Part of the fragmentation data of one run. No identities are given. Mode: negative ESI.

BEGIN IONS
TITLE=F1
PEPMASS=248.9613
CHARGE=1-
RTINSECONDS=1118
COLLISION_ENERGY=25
112.9849 100
END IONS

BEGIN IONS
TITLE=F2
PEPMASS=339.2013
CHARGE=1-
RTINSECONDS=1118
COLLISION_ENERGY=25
126.9044 2
168.9260 2
203.9366 2
205.9948 2
243.1729 2
251.2153 2
322.1720 2
339.2010 100
END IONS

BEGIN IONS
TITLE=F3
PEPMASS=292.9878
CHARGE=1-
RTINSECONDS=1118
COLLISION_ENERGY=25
89.0236 81
93.8723 9
137.1642 11
155.1281 10
157.0118 59
167.1609 9
220.1462 22
221.1551 82
236.1056 100
272.9031 11
END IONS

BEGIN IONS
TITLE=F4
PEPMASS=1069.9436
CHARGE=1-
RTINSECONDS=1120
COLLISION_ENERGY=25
103.9530 44
214.6952 100
232.6357 46
271.4039 42
373.2308 44
1004.5651 59
END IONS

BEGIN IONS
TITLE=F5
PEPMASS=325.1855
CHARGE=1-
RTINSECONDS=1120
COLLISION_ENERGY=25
104.9528 2
144.9030 2
189.0079 3
215.1604 3
254.0073 1
325.1854 100
END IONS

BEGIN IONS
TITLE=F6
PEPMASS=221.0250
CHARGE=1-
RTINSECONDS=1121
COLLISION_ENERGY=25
153.0172 30
177.0351 97
188.8865 17
217.8623 23
221.0247 100
END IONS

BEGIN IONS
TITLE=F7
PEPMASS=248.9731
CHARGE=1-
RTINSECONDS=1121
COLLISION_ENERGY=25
112.9849 100
248.9739 60
END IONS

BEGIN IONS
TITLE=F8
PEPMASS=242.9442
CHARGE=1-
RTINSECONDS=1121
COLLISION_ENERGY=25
146.9608 25
174.9558 100
END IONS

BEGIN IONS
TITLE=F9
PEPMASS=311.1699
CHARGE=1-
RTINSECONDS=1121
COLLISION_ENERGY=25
146.9608 7
174.9559 71
242.9446 3
311.1696 100
END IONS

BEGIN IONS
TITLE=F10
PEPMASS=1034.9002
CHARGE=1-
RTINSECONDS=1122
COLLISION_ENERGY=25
94.0482 78
185.1559 85
275.8890 86
735.5964 94
1030.2915 100
END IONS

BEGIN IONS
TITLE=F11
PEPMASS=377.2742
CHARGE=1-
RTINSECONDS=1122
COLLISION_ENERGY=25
79.7357 20
104.9529 100
112.9848 27
120.1843 19
136.7269 20
145.2779 20
147.3721 20
216.3128 40
END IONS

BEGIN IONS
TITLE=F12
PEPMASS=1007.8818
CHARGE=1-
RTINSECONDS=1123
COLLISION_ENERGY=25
110.4393 89
128.0910 82
133.7871 85
176.6420 91
201.9501 85
728.0093 100
END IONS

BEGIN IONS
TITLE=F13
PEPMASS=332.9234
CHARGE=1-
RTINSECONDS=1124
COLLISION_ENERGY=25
111.8491 4
112.9850 100
117.9767 4
180.9726 11
216.1331 4
265.1488 23
306.1824 4
315.7730 5
END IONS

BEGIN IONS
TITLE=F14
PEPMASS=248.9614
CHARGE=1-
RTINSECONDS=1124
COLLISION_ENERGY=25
112.9849 100
END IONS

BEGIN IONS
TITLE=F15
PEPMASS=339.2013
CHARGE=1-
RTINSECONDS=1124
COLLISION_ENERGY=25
93.1224 1
114.9382 2
141.8487 1
203.9373 3
216.8302 2
339.2010 100
END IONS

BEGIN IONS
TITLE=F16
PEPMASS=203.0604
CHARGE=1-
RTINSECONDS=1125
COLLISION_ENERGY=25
114.9378 26
115.9202 6
116.9390 7
118.9654 8
158.8932 5
158.9278 4
159.8535 4
160.8925 24
161.0128 100
161.8946 6
203.0605 30
END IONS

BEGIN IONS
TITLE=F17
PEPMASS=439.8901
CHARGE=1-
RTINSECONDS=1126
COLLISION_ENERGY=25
112.9851 21
132.2788 14
154.2338 17
169.5660 14
216.3231 20
235.9274 100
241.3910 16
290.3859 15
306.0266 16
END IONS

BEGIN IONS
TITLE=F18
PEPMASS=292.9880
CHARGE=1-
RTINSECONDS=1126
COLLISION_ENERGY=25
89.0236 42
157.0117 53
216.2238 9
220.1469 15
221.1547 67
236.1057 100
END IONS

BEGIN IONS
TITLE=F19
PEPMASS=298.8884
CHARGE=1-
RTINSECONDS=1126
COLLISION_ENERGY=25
75.9066 9
94.9242 100
102.9563 32
104.9531 24
136.0972 7
214.9225 15
239.0417 9
252.9984 16
258.2647 10
271.0082 12
END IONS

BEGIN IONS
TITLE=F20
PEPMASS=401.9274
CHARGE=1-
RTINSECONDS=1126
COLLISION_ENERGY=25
76.7507 13
80.1967 12
129.9750 100
140.4337 13
172.5527 14
181.0676 13
214.3766 34
257.3639 12
276.9489 14
END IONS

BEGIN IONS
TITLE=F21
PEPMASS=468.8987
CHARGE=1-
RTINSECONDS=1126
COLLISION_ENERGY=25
85.0006 16
92.0919 17
92.8913 14
105.0199 14
112.9850 100
180.9730 30
181.9195 16
207.1341 18
236.7876 19
247.9925 18
248.9611 18
300.1929 15
405.9309 14
END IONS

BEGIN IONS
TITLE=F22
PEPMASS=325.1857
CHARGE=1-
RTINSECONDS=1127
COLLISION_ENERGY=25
104.9530 2
144.9034 1
189.0081 3
215.1601 2
265.1489 1
325.1854 100
END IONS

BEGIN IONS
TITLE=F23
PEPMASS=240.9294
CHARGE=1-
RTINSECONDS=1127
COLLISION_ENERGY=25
104.9531 100
112.9851 8
173.0814 3
173.1184 5
190.7730 3
216.2456 6
END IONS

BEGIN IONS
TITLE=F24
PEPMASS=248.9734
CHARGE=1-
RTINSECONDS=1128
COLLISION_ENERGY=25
112.9849 100
248.9739 71
END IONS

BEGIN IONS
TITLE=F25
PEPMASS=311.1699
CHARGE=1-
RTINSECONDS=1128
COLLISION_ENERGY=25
146.9605 4
174.9559 62
242.9426 3
311.1696 100
END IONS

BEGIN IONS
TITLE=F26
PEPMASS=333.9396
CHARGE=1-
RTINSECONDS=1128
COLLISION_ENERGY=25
81.5192 3
100.6965 4
112.9845 8
129.9752 100
197.9625 5
208.3166 3
END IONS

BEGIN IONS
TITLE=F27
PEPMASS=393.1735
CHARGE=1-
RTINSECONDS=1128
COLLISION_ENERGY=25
121.9445 7
122.9265 9
189.0083 12
217.9286 9
222.9533 9
309.9245 10
325.1854 100
END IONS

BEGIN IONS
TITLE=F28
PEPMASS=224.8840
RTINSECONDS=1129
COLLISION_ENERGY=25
89.0236 73
92.4830 6
95.8103 6
99.4782 8
100.9783 6
112.1506 7
112.9845 11
113.9254 8
123.9011 24
141.9116 44
156.8949 15
157.0116 100
157.0501 18
157.0863 18
163.8865 8
164.8956 12
167.0333 9
176.3025 7
192.8900 11
END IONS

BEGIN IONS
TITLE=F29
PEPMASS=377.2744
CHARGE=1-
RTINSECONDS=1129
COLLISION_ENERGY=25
86.0293 10
104.9532 100
112.9849 28
181.8228 12
214.8425 12
240.9299 19
268.2935 14
END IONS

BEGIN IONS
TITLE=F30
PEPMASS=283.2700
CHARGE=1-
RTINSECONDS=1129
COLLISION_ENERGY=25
89.0234 37
146.9824 100
274.9212 35
END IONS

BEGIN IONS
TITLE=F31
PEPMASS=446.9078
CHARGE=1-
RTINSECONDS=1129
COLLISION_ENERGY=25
139.1592 15
174.9563 100
219.8138 15
242.9429 45
291.9746 15
311.1683 18
383.9940 16
415.1264 16
END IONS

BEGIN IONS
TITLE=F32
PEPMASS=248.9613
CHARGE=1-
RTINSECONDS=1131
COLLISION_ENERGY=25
112.9849 100
END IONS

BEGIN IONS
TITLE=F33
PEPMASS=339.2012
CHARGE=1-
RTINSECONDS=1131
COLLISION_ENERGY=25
126.9042 1
158.9288 2
203.9364 3
263.0136 2
305.9189 2
339.2010 100
END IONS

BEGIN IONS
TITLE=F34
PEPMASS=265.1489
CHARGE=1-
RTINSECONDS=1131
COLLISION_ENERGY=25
96.9590 8
112.9848 54
177.0859 3
199.8564 3
215.8402 5
265.1485 100
END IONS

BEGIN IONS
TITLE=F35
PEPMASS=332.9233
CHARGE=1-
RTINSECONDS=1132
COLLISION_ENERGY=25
100.0354 6
100.9547 5
112.9849 100
180.9719 11
265.1491 17
END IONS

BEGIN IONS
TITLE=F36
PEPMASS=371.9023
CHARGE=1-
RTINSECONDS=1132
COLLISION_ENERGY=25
96.1475 19
103.9191 26
123.7951 21
155.5721 22
235.9271 100
END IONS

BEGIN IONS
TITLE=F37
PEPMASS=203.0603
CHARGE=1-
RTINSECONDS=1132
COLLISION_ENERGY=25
92.0083 5
114.9380 30
116.9387 7
118.9658 7
160.8922 25
161.0129 100
203.0605 33
END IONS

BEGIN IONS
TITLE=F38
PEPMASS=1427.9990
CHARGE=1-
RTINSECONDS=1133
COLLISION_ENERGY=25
78.9581 44
89.8639 29
253.2179 39
281.2501 100
301.9434 43
356.6628 29
413.0294 33
880.2656 39
END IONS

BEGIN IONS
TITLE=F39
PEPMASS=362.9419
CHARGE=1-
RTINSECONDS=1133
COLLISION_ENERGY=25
89.4509 18
158.9781 100
226.9669 31
243.5733 19
END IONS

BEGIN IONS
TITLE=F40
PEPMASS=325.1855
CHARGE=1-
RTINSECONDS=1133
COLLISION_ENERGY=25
147.8381 1
189.0076 2
216.0901 2
325.1855 100
END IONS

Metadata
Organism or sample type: Homo sapiens
MS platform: ABI Sciex 6600 TripleTOF
Material: Cultured cells
Strain: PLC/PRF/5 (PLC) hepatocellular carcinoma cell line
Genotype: circLARP2 knockout
This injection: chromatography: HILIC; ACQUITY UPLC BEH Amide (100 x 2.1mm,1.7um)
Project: A Mammalian Conserved Circular RNA CircLARP2 Regulates Hepatocellular Carcinoma Metastasis and Lipid Metabolism (Part 1)
Repository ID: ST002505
